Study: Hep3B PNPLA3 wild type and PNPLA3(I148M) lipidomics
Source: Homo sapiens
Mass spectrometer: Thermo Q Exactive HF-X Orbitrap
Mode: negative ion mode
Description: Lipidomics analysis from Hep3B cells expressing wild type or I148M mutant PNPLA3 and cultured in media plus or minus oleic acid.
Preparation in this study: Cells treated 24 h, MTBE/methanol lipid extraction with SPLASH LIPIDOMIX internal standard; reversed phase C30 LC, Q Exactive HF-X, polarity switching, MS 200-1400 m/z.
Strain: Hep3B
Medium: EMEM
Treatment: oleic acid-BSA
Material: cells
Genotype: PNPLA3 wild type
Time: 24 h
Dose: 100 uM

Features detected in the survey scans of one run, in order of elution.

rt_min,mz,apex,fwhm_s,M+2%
20.55,813.5976,1.0e5,19,-
20.55,248.9405,1.0e5,22,-
20.55,584.5327,9.0e4,22,-
20.55,248.9881,8.1e4,8,-
20.55,202.9391,6.3e4,21,-
20.55,288.1398,4.9e4,22,-
20.55,462.3226,3.9e4,19,-
20.56,470.9720,9.3e4,19,-
20.56,581.5274,8.2e4,22,-
20.56,214.4277,7.6e4,10,-
20.56,273.9802,4.8e4,17,-
20.56,328.9804,4.1e4,21,-
20.56,248.7136,4.0e4,19,-
20.56,472.9165,3.9e4,10,-
20.58,555.4985,2.5e5,22,-
20.58,1005.8134,2.2e5,4,30
20.58,249.0291,1.9e5,12,-
20.58,538.5286,5.5e4,20,-
20.58,511.4733,5.0e4,22,-
20.58,797.6031,4.6e4,21,-
20.58,486.4229,4.1e4,22,-
20.59,979.7975,1.3e5,7,-
20.59,956.8657,7.7e4,5,-
20.59,368.8894,5.3e4,17,-
20.59,297.0590,4.1e4,19,-
20.59,723.6862,3.8e4,9,-
20.61,500.4385,1.0e5,21,-
20.61,248.9273,6.3e4,22,-
20.61,230.9313,6.0e4,22,-
20.61,298.9572,4.7e4,22,-
20.61,582.5314,4.1e4,21,-
20.62,222.8778,1.6e5,23,-
20.62,958.8796,1.5e5,5,17
20.62,713.6199,8.0e4,21,-
20.62,609.5583,7.5e4,22,-
20.62,702.5875,6.4e4,20,-
20.62,748.6193,4.5e4,22,-
20.62,932.8628,4.5e4,3,-
20.62,931.8519,4.0e4,6,-
20.68,953.7812,2.7e5,4,-
20.68,225.0072,1.2e5,11,-
20.68,336.9415,1.1e5,12,-
20.68,919.7535,7.7e4,6,60
20.68,1814.5596,5.9e4,4,-
20.68,268.9542,4.8e4,26,-
20.70,218.9959,4.2e4,8,-
20.74,242.1760,5.2e4,17,-
20.76,215.0045,7.0e4,12,-
20.76,257.0517,4.9e4,10,-
20.76,217.0001,4.5e4,9,-
20.76,299.0262,4.3e4,11,-
20.76,893.7368,4.2e4,6,-
20.77,955.7967,2.4e5,5,23
20.79,851.7345,8.5e4,4,-
20.82,310.9309,3.6e5,16,-
20.82,250.1088,1.1e5,5,-
20.82,247.8195,1.0e5,10,-
20.82,429.1504,4.5e4,10,-
20.83,267.0099,1.8e5,16,-
20.83,214.4314,8.0e4,15,-
20.83,330.9933,4.9e4,11,-
20.83,356.1438,4.1e4,35,-
20.85,378.9182,3.3e5,15,-
20.85,332.9218,1.4e5,16,-
20.85,300.9020,5.3e4,13,-
20.85,396.9675,5.3e4,15,-
20.85,394.8919,4.9e4,13,-
20.85,513.4329,4.1e4,29,-
20.85,226.9847,3.9e4,15,-
20.85,302.8292,3.9e4,22,-
20.85,291.0334,3.9e4,14,-
20.86,385.9387,2.7e5,18,-
20.86,446.9056,1.8e5,18,-
20.86,306.9189,1.8e5,18,-
20.86,204.9699,1.6e5,15,-
20.86,514.8928,1.2e5,17,-
20.86,582.8798,7.0e4,4,-
20.86,357.0112,5.3e4,16,-
20.86,472.9167,5.2e4,18,-
20.86,368.8893,4.7e4,13,-
20.86,376.9035,4.5e4,12,-
20.86,298.9573,4.3e4,15,-
20.86,324.9684,4.2e4,16,-
20.86,439.8882,4.0e4,13,-
20.88,536.8839,1.8e5,18,-
20.88,430.0690,8.0e4,19,-
20.88,280.8984,4.8e4,16,-
20.88,352.9879,4.1e4,15,-
20.89,556.8805,4.7e4,16,-
20.89,297.0589,4.6e4,20,-
20.89,315.2539,4.5e4,175,-
20.90,249.0334,2.3e5,11,-
20.90,248.9316,1.0e5,14,-
20.90,248.9405,9.7e4,22,-
20.90,248.9844,8.5e4,6,-
20.90,1007.8287,6.6e4,5,-
20.90,250.1161,3.8e4,6,-
20.92,402.9844,1.7e5,16,-
20.92,248.9928,6.5e4,11,-
20.92,430.9286,5.2e4,18,-
20.92,248.7139,4.2e4,16,-
20.93,238.9315,1.7e5,18,-
20.93,308.9160,6.4e4,15,-
20.93,265.9505,5.3e4,14,-
20.95,248.9797,1.1e5,15,-
20.95,333.9378,9.2e4,14,-
20.95,230.9313,6.0e4,21,-
20.95,407.1686,5.5e4,21,-
20.95,371.9008,4.9e4,9,-
20.95,621.4751,4.2e4,15,-
20.95,295.2275,3.8e4,32,-
20.95,312.1719,3.8e4,11,-
20.96,499.4353,2.9e5,21,-
20.96,556.5015,1.4e5,19,-
20.96,917.7811,5.6e4,4,-
20.96,664.6697,5.2e4,17,-
20.96,272.0191,5.1e4,12,-
20.96,761.7754,4.1e4,11,-
20.98,468.8964,1.1e5,17,-
20.98,401.9254,5.8e4,17,-
20.99,300.9748,2.2e5,134,-
20.99,400.9091,2.0e5,14,-
20.99,248.8904,2.0e5,9,-
20.99,470.9719,1.2e5,18,-
20.99,348.9539,9.4e4,20,-
20.99,296.8924,6.9e4,18,-
20.99,435.8937,6.3e4,18,-
20.99,657.4742,5.0e4,4,-
20.99,206.9420,4.9e4,18,-
20.99,392.9560,4.7e4,17,-
20.99,486.9458,3.8e4,7,-
21.01,583.5301,2.2e5,20,-
21.01,274.9766,2.1e5,18,-
21.01,374.9065,1.5e5,16,-
21.01,639.5932,1.2e5,19,-
21.01,436.9492,1.1e5,18,-
21.01,442.8937,1.1e5,16,-
21.01,510.8812,8.0e4,14,-
21.01,464.9548,7.0e4,17,-
21.01,367.9606,6.6e4,18,-
21.01,386.9396,6.5e4,18,-
21.01,606.9475,6.4e4,13,-
21.01,471.4039,5.6e4,21,-
21.01,273.9804,5.6e4,18,-
21.01,597.5458,5.2e4,18,-
21.01,469.9129,5.0e4,15,-
21.01,240.9283,4.7e4,19,-
21.01,322.8930,4.4e4,16,-
21.01,624.8681,4.1e4,8,-
21.01,488.8932,4.0e4,13,-
21.02,656.8851,1.9e5,10,-
21.02,649.6505,1.2e5,47,-
21.02,538.9595,1.1e5,17,-
21.02,410.9513,5.5e4,16,-
21.02,640.9114,4.6e4,9,-
21.02,364.8790,4.0e4,15,-
21.02,444.8907,3.9e4,13,-
21.04,735.5814,1.7e5,11,37
21.04,958.8812,9.6e4,5,-
21.04,578.8688,6.2e4,10,-
21.04,744.5986,6.1e4,11,-
21.04,672.8598,3.9e4,6,-
21.05,813.5975,2.8e5,6,13
21.05,762.6013,9.8e4,10,-
21.05,793.6294,9.5e4,6,-
21.05,204.9399,9.0e4,20,-
21.05,859.5878,8.6e4,5,-
21.05,513.4515,8.6e4,22,-
21.05,541.4832,7.4e4,21,-
21.05,715.6128,6.0e4,11,-
21.05,202.9391,5.9e4,18,-
21.05,572.9243,5.9e4,6,-
21.05,646.8556,5.2e4,8,-
21.05,724.8727,4.1e4,5,-
21.07,611.5618,1.8e5,20,-
21.07,797.6020,1.6e5,6,-
21.07,588.8974,1.6e5,15,-
21.07,702.5877,7.0e4,18,-
21.07,713.6200,6.6e4,18,-
21.07,727.5995,5.8e4,9,-
21.07,719.5857,5.0e4,9,-
21.07,297.1621,3.8e4,18,-
21.08,555.4985,3.1e5,20,-
21.08,248.8887,1.8e5,8,-
21.08,528.4697,1.7e5,19,-
21.08,500.4384,1.1e5,20,-
21.08,214.4287,7.9e4,11,-
21.08,227.9815,7.5e4,22,-
21.08,695.6547,7.1e4,22,-
21.08,640.5952,6.3e4,18,-
21.08,542.4862,4.5e4,19,-
21.08,773.6418,4.0e4,21,-
21.09,248.8851,1.9e5,6,-
21.09,248.9753,1.5e5,5,-
21.09,485.4196,1.1e5,21,-
21.09,663.6660,9.6e4,59,-
21.09,248.9885,9.1e4,4,-
21.12,947.7839,7.4e4,4,50
21.12,429.1505,6.0e4,14,-
21.12,299.0261,4.8e4,8,-
